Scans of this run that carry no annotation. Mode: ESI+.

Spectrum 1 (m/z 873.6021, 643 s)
99.0800|0.01 / 115.0759|0.01 / 117.0930|0.01 / 157.1087|0.01 / 157.1225|0.01 / 175.1338|0.01 / 186.1267|0.01 / 215.1460|0.01 / 244.1667|0.01 / 273.1908|0.01 / 313.2015|0.01 / 389.2505|0.01 / 447.2954|0.02 / 505.3361|0.01 / 563.3765|0.02 / 564.3829|0.01 / 621.4197|0.02 / 622.4203|0.01 / 679.4609|0.01 / 737.4988|0.01 / 738.5016|0.01 / 795.5451|0.01 / 796.5507|0.01 / 853.5936|0.01 / 871.5922|0.01 / 872.0959|0.01 / 873.6024|1.00

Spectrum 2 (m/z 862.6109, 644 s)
99.0822|0.29 / 115.0771|0.43 / 117.0923|1.00 / 157.1052|0.40 / 157.1224|0.44 / 175.1344|0.75 / 186.1253|0.57 / 206.1412|0.18 / 215.1483|0.25 / 233.1758|0.43 / 244.1671|0.15 / 291.2163|0.17 / 313.2000|0.19 / 331.2091|0.33 / 389.2524|0.69 / 445.2789|0.15 / 447.2949|0.81 / 448.2967|0.19 / 503.3212|0.17 / 505.3368|0.68 / 506.3370|0.25 / 561.3611|0.19 / 563.3769|0.70 / 564.3806|0.17 / 621.4188|0.71 / 622.4236|0.18 / 677.4439|0.15 / 679.4629|0.68 / 680.4675|0.24 / 737.5037|0.62 / 738.5078|0.22 / 795.5445|0.44 / 796.5454|0.21 / 853.5873|0.34 / 854.5894|0.15 / 859.0746|0.16

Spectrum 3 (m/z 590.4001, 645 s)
115.0778|0.01 / 117.0921|0.01 / 155.0791|0.01 / 174.0753|0.03 / 175.0688|0.01 / 203.0927|0.03 / 204.0934|0.01 / 205.0928|0.01 / 207.0179|0.01 / 232.1174|0.02 / 247.0486|0.01 / 249.0587|0.02 / 305.1021|0.01 / 310.3113|0.02 / 331.2115|0.01 / 389.2569|0.02 / 447.2921|0.01 / 481.2412|0.01 / 496.3339|0.01 / 505.3289|0.02 / 506.3352|0.01 / 563.3741|0.02 / 590.3997|1.00

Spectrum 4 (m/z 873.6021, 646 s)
115.0762|0.01 / 117.0932|0.01 / 157.1238|0.01 / 175.1337|0.01 / 186.1263|0.01 / 233.1752|0.01 / 244.1671|0.01 / 331.2130|0.01 / 389.2537|0.02 / 447.2950|0.01 / 505.3322|0.02 / 563.3759|0.02 / 621.4158|0.02 / 622.4188|0.01 / 679.4611|0.02 / 680.4683|0.01 / 737.5025|0.01 / 738.5113|0.01 / 795.5429|0.01 / 853.5815|0.01 / 871.1175|0.01 / 871.6115|0.01 / 873.6016|1.00

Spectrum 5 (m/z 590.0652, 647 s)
99.0812|0.01 / 115.0782|0.01 / 117.0913|0.02 / 154.0575|0.01 / 155.0788|0.01 / 174.0757|0.03 / 175.0702|0.01 / 175.0920|0.01 / 186.1219|0.01 / 203.1020|0.01 / 204.0926|0.01 / 209.0315|0.01 / 232.1145|0.01 / 233.1134|0.01 / 247.0490|0.01 / 249.0679|0.03 / 261.1396|0.02 / 307.1095|0.02 / 310.3078|0.02 / 313.1977|0.01 / 365.1477|0.01 / 380.2476|0.01 / 389.2553|0.02 / 409.2671|0.01 / 433.3029|0.01 / 447.2936|0.03 / 481.2309|0.01 / 505.3355|0.02 / 506.3371|0.01 / 539.2789|0.01 / 563.3630|0.01 / 588.0573|0.01 / 588.3740|0.01 / 590.0649|1.00

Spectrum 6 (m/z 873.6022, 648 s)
87.0464|0.01 / 99.0808|0.01 / 117.0922|0.02 / 157.1057|0.01 / 175.1341|0.01 / 186.1252|0.01 / 389.2479|0.02 / 447.2986|0.01 / 505.3363|0.02 / 563.3773|0.02 / 564.3843|0.01 / 621.4167|0.02 / 679.4639|0.02 / 680.4630|0.01 / 737.5054|0.02 / 738.5024|0.01 / 795.5504|0.01 / 796.5463|0.01 / 853.5827|0.01 / 873.6030|1.00

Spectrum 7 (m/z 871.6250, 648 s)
81.0330|0.15 / 99.0822|0.18 / 115.0766|0.20 / 117.0930|0.70 / 157.1050|0.63 / 175.1348|0.53 / 186.1264|0.43 / 206.1424|0.18 / 215.1453|0.39 / 233.1782|0.28 / 244.1668|0.26 / 273.1901|0.19 / 302.2058|0.18 / 313.2011|0.19 / 331.2092|0.24 / 371.2422|0.19 / 389.2527|0.64 / 390.2574|0.21 / 447.2949|1.00 / 487.3253|0.16 / 505.3338|0.82 / 506.3356|0.29 / 563.3800|0.92 / 564.3834|0.34 / 621.4203|0.93 / 622.4249|0.22 / 679.4590|0.89 / 680.4616|0.32 / 737.5067|0.95 / 738.5128|0.27 / 795.5458|0.58 / 796.5405|0.27 / 853.5832|0.49 / 854.5952|0.26 / 871.6266|0.19

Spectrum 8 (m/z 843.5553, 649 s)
87.0457|0.03 / 99.0828|0.01 / 115.0764|0.01 / 117.0907|0.02 / 145.0834|0.02 / 157.1270|0.02 / 175.1316|0.01 / 177.1254|0.01 / 200.1210|0.01 / 203.1273|0.01 / 319.2138|0.01 / 341.1915|0.01 / 359.2015|0.02 / 417.2457|0.03 / 475.2870|0.03 / 533.3280|0.04 / 591.3779|0.03 / 649.4022|0.02 / 707.4503|0.03 / 708.4411|0.01 / 765.4955|0.02 / 820.5585|0.01 / 821.0440|0.01 / 821.5582|0.02 / 823.5416|0.01 / 824.5362|0.01 / 841.0928|0.02 / 843.5553|1.00

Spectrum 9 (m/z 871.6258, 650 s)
81.0322|0.16 / 115.0761|0.32 / 117.0909|0.70 / 157.1055|0.63 / 175.1346|0.62 / 177.1206|0.19 / 186.1238|0.84 / 206.1395|0.24 / 215.1447|0.44 / 233.1738|0.57 / 244.1693|0.49 / 273.1872|0.25 / 313.1971|0.33 / 331.2094|0.27 / 371.2466|0.19 / 389.2532|0.86 / 429.2888|0.21 / 447.2925|0.81 / 505.3379|0.95 / 506.3364|0.24 / 563.3792|0.65 / 564.3729|0.26 / 621.4220|1.00 / 622.4278|0.29 / 677.4419|0.15 / 679.4630|0.90 / 680.4614|0.45 / 737.5021|0.77 / 738.5065|0.29 / 795.5382|0.68 / 796.5480|0.24 / 853.5839|0.33 / 854.5867|0.16

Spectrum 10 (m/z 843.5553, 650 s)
87.0466|0.02 / 117.0932|0.02 / 200.1232|0.02 / 229.1431|0.02 / 417.2492|0.02 / 447.2949|0.01 / 475.2888|0.03 / 531.3148|0.01 / 533.3329|0.03 / 591.3677|0.04 / 592.3639|0.02 / 649.4119|0.02 / 650.4160|0.02 / 707.4536|0.03 / 765.4988|0.03 / 820.5543|0.02 / 821.0704|0.02 / 821.5504|0.02 / 823.5349|0.02 / 843.5554|1.00

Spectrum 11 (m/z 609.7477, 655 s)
233.1761|0.03 / 280.2652|0.12 / 281.2998|0.04 / 282.2814|0.11 / 283.2875|0.04 / 297.2944|0.04 / 299.3071|0.10 / 308.2927|0.11 / 309.3281|0.05 / 310.3126|0.10 / 311.3173|0.03 / 325.3201|0.06 / 327.3393|0.08 / 328.3399|0.02 / 389.2540|0.04 / 447.2958|0.05 / 505.3393|0.02 / 563.3790|0.03 / 563.5504|0.09 / 564.5482|0.05 / 607.5283|0.03 / 609.7464|1.00

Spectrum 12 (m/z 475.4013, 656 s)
137.0098|0.10 / 139.0198|0.05 / 153.0048|0.24 / 155.0216|0.25 / 156.0210|0.04 / 171.0152|1.00 / 172.0120|0.10 / 173.0135|0.11 / 223.1200|0.22 / 239.1132|0.10 / 251.0486|0.09 / 307.1109|0.05 / 363.1729|0.13 / 391.3074|0.14 / 393.3072|0.09 / 473.3441|0.12 / 475.4015|0.13

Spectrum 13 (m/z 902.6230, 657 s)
117.0924|0.02 / 157.1048|0.02 / 175.1356|0.01 / 186.1248|0.02 / 215.1440|0.01 / 244.1655|0.01 / 302.2105|0.01 / 389.2523|0.02 / 447.2916|0.02 / 448.3012|0.01 / 505.3385|0.02 / 563.3800|0.01 / 621.4171|0.02 / 622.4214|0.01 / 679.4598|0.02 / 680.4616|0.01 / 737.5055|0.02 / 738.5153|0.01 / 795.5433|0.02 / 796.5463|0.01 / 853.5984|0.01 / 854.5805|0.01 / 900.1474|0.01 / 900.6249|0.01 / 902.6219|1.00

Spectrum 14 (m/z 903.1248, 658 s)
99.0827|0.01 / 117.0928|0.02 / 157.1039|0.01 / 157.1228|0.01 / 175.1347|0.01 / 186.1261|0.02 / 215.1479|0.01 / 233.1769|0.01 / 244.1681|0.01 / 389.2551|0.01 / 447.2926|0.02 / 505.3373|0.02 / 506.3398|0.01 / 561.3635|0.01 / 563.3737|0.02 / 621.4190|0.02 / 679.4607|0.03 / 680.4708|0.01 / 737.5035|0.02 / 738.5032|0.01 / 795.5423|0.01 / 796.5404|0.01 / 853.5884|0.01 / 900.1481|0.01 / 900.6580|0.01 / 901.1516|0.01 / 901.5035|0.01 / 901.6141|0.06 / 903.1248|1.00

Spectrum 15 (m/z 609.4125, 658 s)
117.0905|0.01 / 174.0767|0.01 / 175.0708|0.01 / 203.0922|0.02 / 233.1791|0.01 / 249.0626|0.01 / 280.2621|0.03 / 282.2799|0.01 / 299.3078|0.01 / 308.2979|0.02 / 310.3115|0.03 / 325.3272|0.01 / 331.2108|0.01 / 365.1507|0.01 / 371.2377|0.01 / 389.2536|0.02 / 409.2635|0.01 / 409.7766|0.01 / 447.2920|0.02 / 448.2906|0.01 / 496.3263|0.01 / 496.8370|0.01 / 505.3358|0.02 / 506.3371|0.01 / 539.2729|0.01 / 563.3745|0.02 / 563.5460|0.03 / 597.3171|0.01 / 607.5211|0.02 / 609.4136|1.00

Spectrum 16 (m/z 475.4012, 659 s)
121.0160|0.05 / 137.0088|0.12 / 139.0239|0.05 / 153.0039|0.28 / 155.0197|0.27 / 156.0188|0.05 / 170.9810|0.05 / 171.0146|1.00 / 172.0137|0.11 / 173.0114|0.10 / 175.0154|0.05 / 223.1217|0.16 / 239.1144|0.07 / 251.0480|0.09 / 307.1053|0.09 / 363.1660|0.09 / 391.3042|0.13 / 392.3092|0.07 / 473.3403|0.07 / 475.4028|0.14

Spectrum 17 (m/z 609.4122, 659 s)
117.0928|0.02 / 174.0716|0.02 / 175.0708|0.01 / 175.1360|0.01 / 203.0926|0.02 / 204.0956|0.01 / 232.1181|0.03 / 249.0633|0.01 / 261.1374|0.01 / 280.2645|0.02 / 282.2762|0.01 / 297.2897|0.02 / 307.1095|0.01 / 308.2949|0.02 / 310.3173|0.01 / 327.3370|0.02 / 365.1468|0.02 / 389.2502|0.03 / 409.2654|0.01 / 438.2912|0.01 / 447.2909|0.03 / 467.3196|0.01 / 481.2382|0.01 / 505.3413|0.02 / 539.2767|0.01 / 563.3815|0.03 / 563.5571|0.02 / 564.5582|0.01 / 607.4009|0.02 / 609.4125|1.00

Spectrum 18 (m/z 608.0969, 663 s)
117.0928|0.16 / 155.0779|0.12 / 174.0740|0.23 / 203.0930|0.28 / 232.1143|0.13 / 249.0634|0.10 / 261.1340|0.17 / 280.2620|0.17 / 282.2766|0.21 / 297.2863|0.10 / 299.3046|0.10 / 308.2965|0.28 / 309.3301|0.14 / 310.3114|1.00 / 311.3164|0.24 / 313.2007|0.11 / 324.2872|0.33 / 325.2947|0.15 / 325.3199|0.18 / 327.3396|0.42 / 341.3123|0.21 / 380.2477|0.12 / 389.2530|0.19 / 438.2887|0.14 / 447.2879|0.14 / 467.3105|0.11 / 505.3312|0.16 / 563.3594|0.11 / 563.5554|0.19 / 591.5693|0.11 / 605.4182|0.10

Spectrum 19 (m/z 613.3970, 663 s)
108.0877|0.02 / 117.0920|0.06 / 174.0708|0.07 / 203.0965|0.04 / 207.0127|0.02 / 209.0326|0.05 / 232.1140|0.02 / 247.0454|0.05 / 249.0638|0.03 / 280.2706|0.02 / 305.0960|0.03 / 307.1091|0.04 / 308.2952|0.03 / 309.2979|0.04 / 310.3108|0.02 / 311.3109|0.03 / 313.2065|0.03 / 325.3205|0.03 / 363.1529|0.03 / 365.1436|0.06 / 389.2570|0.05 / 447.2867|0.04 / 481.2268|0.05 / 505.3321|0.06 / 563.3733|0.06 / 564.5526|0.02 / 609.4084|0.05 / 609.7455|0.42 / 609.9559|0.03 / 610.0812|1.00 / 610.4151|0.65 / 610.7490|0.26 / 611.0862|0.07 / 611.3893|0.04 / 611.4803|0.09 / 611.8902|0.02

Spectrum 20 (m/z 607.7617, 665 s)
117.0922|0.11 / 155.0830|0.06 / 157.1246|0.07 / 186.1273|0.07 / 261.1373|0.10 / 282.2836|0.14 / 307.3116|0.08 / 308.2922|0.22 / 309.2979|0.07 / 309.3281|0.22 / 310.3124|0.82 / 311.3159|0.18 / 323.3066|0.46 / 324.2921|1.00 / 325.3210|0.24 / 326.2943|0.07 / 327.3388|0.55 / 328.3364|0.16 / 341.3192|0.35 / 342.3256|0.13 / 389.2494|0.09 / 409.2630|0.08 / 447.2960|0.09 / 505.3368|0.10 / 563.3867|0.06 / 591.5881|0.10 / 604.4903|0.09 / 604.7687|0.06 / 605.4267|0.13

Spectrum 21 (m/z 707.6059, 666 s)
513.2646|0.01 / 514.2611|0.01 / 569.3181|0.01 / 625.3878|0.01 / 705.5872|0.06 / 707.6067|1.00

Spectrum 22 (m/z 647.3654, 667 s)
647.3641|1.00 / 647.4597|0.02

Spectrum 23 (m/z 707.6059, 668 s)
513.2576|0.01 / 569.3148|0.01 / 626.3904|0.01 / 705.4665|0.01 / 705.5922|0.16 / 707.6079|1.00

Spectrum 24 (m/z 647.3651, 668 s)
337.1046|0.12 / 645.4647|0.06 / 647.3655|1.00

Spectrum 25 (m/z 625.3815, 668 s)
475.9950|0.03 / 477.9901|0.04 / 513.2597|0.02 / 540.0067|0.11 / 558.0175|0.04 / 622.0298|1.00 / 623.0325|0.26

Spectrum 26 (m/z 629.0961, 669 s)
117.0922|0.02 / 157.1036|0.01 / 157.1236|0.01 / 175.1356|0.02 / 186.1247|0.01 / 203.0913|0.01 / 232.1207|0.01 / 331.2102|0.02 / 351.7278|0.01 / 365.1520|0.01 / 380.2471|0.01 / 380.7448|0.01 / 389.2566|0.02 / 409.2649|0.01 / 409.7712|0.01 / 438.2932|0.01 / 447.2994|0.02 / 467.3083|0.01 / 496.3318|0.01 / 505.3372|0.02 / 506.3426|0.01 / 513.2640|0.01 / 514.2635|0.01 / 563.3852|0.01 / 564.3790|0.01 / 570.3223|0.01 / 621.4329|0.02 / 629.0947|1.00

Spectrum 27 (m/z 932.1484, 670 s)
99.0828|0.01 / 115.0725|0.01 / 117.0927|0.02 / 157.1223|0.01 / 175.1306|0.01 / 186.1259|0.02 / 215.1479|0.01 / 233.1767|0.01 / 244.1638|0.01 / 264.1881|0.01 / 389.2516|0.02 / 447.2924|0.01 / 505.3433|0.01 / 506.3358|0.01 / 507.3412|0.01 / 563.3764|0.02 / 564.3743|0.01 / 621.4182|0.03 / 622.4167|0.01 / 679.4611|0.02 / 680.4635|0.01 / 735.4786|0.01 / 737.5032|0.02 / 738.5030|0.01 / 795.5400|0.02 / 796.5544|0.01 / 853.5920|0.01 / 911.6242|0.01 / 929.6692|0.01 / 930.6302|0.09 / 932.1441|1.00

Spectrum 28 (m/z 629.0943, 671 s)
117.0911|0.01 / 157.1053|0.01 / 174.0732|0.01 / 175.1340|0.01 / 232.1164|0.01 / 247.0499|0.01 / 249.0625|0.01 / 261.1352|0.01 / 282.2814|0.01 / 313.2058|0.01 / 371.2397|0.01 / 380.2462|0.02 / 389.2602|0.01 / 400.2625|0.01 / 409.2661|0.02 / 438.2900|0.01 / 447.2906|0.02 / 467.3049|0.01 / 505.3385|0.02 / 525.8558|0.01 / 539.2707|0.01 / 554.3699|0.01 / 621.4181|0.02 / 622.4233|0.01 / 627.0894|0.01 / 629.0951|1.00

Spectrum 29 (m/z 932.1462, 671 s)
117.0945|0.02 / 157.1040|0.01 / 157.1250|0.01 / 175.1319|0.01 / 186.1284|0.01 / 215.1502|0.01 / 244.1699|0.01 / 273.1889|0.01 / 389.2512|0.01 / 447.2928|0.02 / 505.3389|0.02 / 506.3360|0.01 / 545.3639|0.01 / 561.3602|0.01 / 563.3845|0.03 / 564.3861|0.01 / 621.4171|0.02 / 622.4214|0.01 / 679.4587|0.02 / 680.4688|0.01 / 737.5041|0.02 / 738.5029|0.01 / 795.5366|0.02 / 796.5485|0.01 / 853.5890|0.02 / 854.5910|0.01 / 911.6233|0.01 / 912.6445|0.01 / 929.1684|0.01 / 929.6597|0.01 / 930.1561|0.01 / 930.6354|0.06 / 932.1451|1.00

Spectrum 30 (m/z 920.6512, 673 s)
99.0818|0.34 / 115.0773|0.43 / 117.0923|0.96 / 157.1064|0.64 / 157.1229|0.83 / 175.1333|1.00 / 186.1251|0.94 / 206.1401|0.26 / 215.1452|0.31 / 233.1741|0.55 / 244.1672|0.29 / 313.2007|0.24 / 331.2117|0.21 / 389.2518|0.65 / 390.2593|0.19 / 447.2933|0.96 / 448.2971|0.27 / 505.3359|0.82 / 506.3353|0.28 / 563.3761|0.88 / 564.3837|0.19 / 621.4176|0.92 / 622.4216|0.31 / 679.4619|0.90 / 680.4624|0.31 / 737.5036|0.85 / 738.5089|0.33 / 795.5455|0.74 / 796.5478|0.29 / 853.5898|0.40 / 854.5964|0.19 / 911.6248|0.39 / 916.6194|0.35 / 917.1199|0.84 / 917.6251|0.53 / 918.1232|0.27

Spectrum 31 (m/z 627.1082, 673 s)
117.0928|0.04 / 157.1019|0.05 / 174.0740|0.07 / 175.1305|0.05 / 186.1248|0.04 / 203.0920|0.09 / 232.1149|0.11 / 233.1154|0.05 / 261.1363|0.07 / 307.1010|0.04 / 331.2124|0.06 / 351.7251|0.05 / 371.2424|0.04 / 380.2489|0.05 / 389.2556|0.04 / 409.2657|0.08 / 438.2932|0.05 / 447.2943|0.08 / 467.3102|0.08 / 496.8332|0.06 / 505.3421|0.08 / 539.2792|0.04 / 542.0090|0.07 / 563.3728|0.08 / 621.4144|0.11 / 623.0347|0.13 / 623.7729|0.06 / 624.0349|1.00 / 624.3851|0.11 / 625.0370|0.16 / 625.3137|0.06 / 625.3960|0.08 / 625.5067|0.06

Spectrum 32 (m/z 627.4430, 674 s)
117.0936|0.11 / 133.9789|0.07 / 155.0793|0.08 / 174.0738|0.09 / 175.1327|0.12 / 186.1241|0.07 / 202.0963|0.07 / 203.0952|0.12 / 232.1159|0.17 / 313.2029|0.08 / 322.2091|0.07 / 331.2077|0.07 / 351.2265|0.08 / 380.2470|0.10 / 389.2530|0.25 / 409.2652|0.10 / 409.7683|0.09 / 438.2878|0.13 / 447.2949|0.21 / 467.3091|0.12 / 496.3279|0.07 / 505.3333|0.13 / 563.3746|0.16 / 621.4172|0.18 / 622.4300|0.07 / 624.0325|1.00 / 624.1126|0.07 / 624.3837|0.11 / 625.0378|0.16 / 625.3113|0.09 / 625.3778|0.10 / 625.5072|0.13

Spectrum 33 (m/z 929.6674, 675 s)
99.0820|0.56 / 117.0926|0.79 / 157.1094|0.53 / 175.1339|0.51 / 177.1198|0.24 / 186.1258|0.52 / 215.1458|0.55 / 233.1767|0.39 / 244.1656|0.27 / 264.1845|0.19 / 273.1878|0.36 / 313.2049|0.24 / 331.2224|0.28 / 389.2534|0.67 / 447.2940|0.67 / 448.2969|0.26 / 505.3322|1.00 / 506.3360|0.30 / 561.3539|0.27 / 563.3766|0.85 / 564.3748|0.25 / 621.4189|0.84 / 622.4229|0.40 / 679.4620|0.98 / 680.4651|0.36 / 737.4422|0.18 / 737.5045|0.91 / 738.5027|0.33 / 739.5051|0.17 / 795.5489|0.66 / 796.5444|0.36 / 853.5912|0.70 / 854.5933|0.35 / 911.6242|0.45 / 912.6241|0.19 / 929.6686|0.52

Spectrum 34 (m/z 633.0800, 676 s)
117.0926|0.06 / 173.0696|0.06 / 174.0723|0.16 / 175.1357|0.07 / 203.0938|0.10 / 207.0286|0.08 / 209.0354|0.08 / 231.1177|0.06 / 232.1150|0.06 / 233.1144|0.06 / 247.0532|0.06 / 249.0636|0.11 / 251.0590|0.06 / 305.1042|0.06 / 307.1010|0.05 / 365.1471|0.11 / 367.1395|0.06 / 389.2549|0.05 / 423.1924|0.06 / 447.2974|0.09 / 505.3346|0.12 / 539.2759|0.06 / 563.3785|0.20 / 595.3193|0.06 / 621.4214|0.18 / 628.7597|0.07 / 629.0947|0.13 / 629.3584|0.05 / 629.4289|1.00 / 629.5701|0.07 / 629.7626|0.99 / 630.0968|0.51 / 630.4310|0.20 / 630.7698|0.06 / 631.4865|0.06 / 631.5621|0.09

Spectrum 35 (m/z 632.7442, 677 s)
117.0899|0.02 / 174.0713|0.06 / 175.0716|0.02 / 203.0905|0.02 / 207.0207|0.04 / 209.0366|0.06 / 247.0479|0.05 / 249.0627|0.05 / 251.0564|0.03 / 261.1375|0.02 / 305.1015|0.03 / 307.1070|0.06 / 347.1331|0.02 / 363.1395|0.03 / 365.1445|0.05 / 389.2516|0.03 / 423.1969|0.03 / 425.1886|0.03 / 447.2952|0.03 / 481.2343|0.04 / 505.3361|0.06 / 539.2717|0.03 / 563.3779|0.05 / 564.3854|0.03 / 597.3156|0.03 / 621.4153|0.07 / 628.7711|0.06 / 629.0929|0.62 / 629.3101|0.02 / 629.4290|1.00 / 629.5612|0.11 / 629.7625|0.48 / 630.0948|0.18 / 630.4322|0.09 / 630.5615|0.06 / 630.7768|0.02

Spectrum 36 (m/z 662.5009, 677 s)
100.1140|0.05 / 117.1410|0.02 / 136.0632|1.00 / 137.0650|0.08 / 364.3604|0.09 / 366.3748|0.07 / 367.3781|0.04 / 381.3855|0.41 / 382.3897|0.10 / 383.4016|0.48 / 384.4059|0.09 / 397.3766|0.02 / 551.3348|0.02 / 647.6461|0.58 / 648.6485|0.16 / 662.4991|0.26

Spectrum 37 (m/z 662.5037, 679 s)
100.1137|0.14 / 117.1399|0.04 / 136.0630|0.31 / 364.3590|0.17 / 365.3645|0.02 / 366.3751|0.18 / 367.3810|0.03 / 381.3856|0.77 / 382.3890|0.12 / 383.4008|0.83 / 384.4041|0.17 / 397.3777|0.05 / 647.6461|1.00 / 648.6488|0.30 / 662.5003|0.09

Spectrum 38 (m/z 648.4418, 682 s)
99.0843|0.02 / 117.0854|0.01 / 175.1362|0.02 / 203.0858|0.01 / 209.0403|0.01 / 233.1109|0.01 / 233.1773|0.01 / 249.0583|0.01 / 337.1018|0.02 / 342.2181|0.01 / 351.2280|0.01 / 371.2407|0.01 / 380.2503|0.01 / 389.2489|0.03 / 409.2679|0.02 / 438.2815|0.02 / 447.3248|0.01 / 448.2970|0.01 / 487.3328|0.02 / 496.3309|0.01 / 505.3313|0.01 / 563.3746|0.02 / 623.4376|0.01 / 648.4412|1.00

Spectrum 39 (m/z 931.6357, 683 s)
87.0461|0.02 / 99.0844|0.02 / 117.0914|0.02 / 157.1193|0.03 / 186.1268|0.02 / 533.3298|0.03 / 563.3718|0.02 / 591.3772|0.02 / 649.4158|0.04 / 679.4732|0.03 / 707.4521|0.03 / 765.4891|0.03 / 795.5454|0.03 / 823.5305|0.03 / 845.6213|0.02 / 931.6370|1.00

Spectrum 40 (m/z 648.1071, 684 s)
99.0820|0.01 / 157.1006|0.01 / 174.0738|0.01 / 233.1747|0.01 / 331.2090|0.01 / 337.1192|0.01 / 351.2273|0.01 / 380.2478|0.01 / 389.2083|0.01 / 389.2462|0.02 / 409.2733|0.01 / 409.7701|0.01 / 438.2903|0.02 / 438.7961|0.01 / 447.2912|0.02 / 466.3081|0.01 / 467.3092|0.02 / 496.3284|0.02 / 496.8170|0.01 / 505.3348|0.01 / 554.8695|0.01 / 563.3764|0.01 / 583.3936|0.01 / 621.4181|0.02 / 645.5026|0.01 / 648.1067|1.00

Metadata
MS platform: maXis
Run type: blank
Method: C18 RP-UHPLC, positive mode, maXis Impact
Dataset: GFOP - Food - Plate12 fruit vegetable
Tags: Global FoodOmics, food, fruit, vegetable, GFOP, metabolome
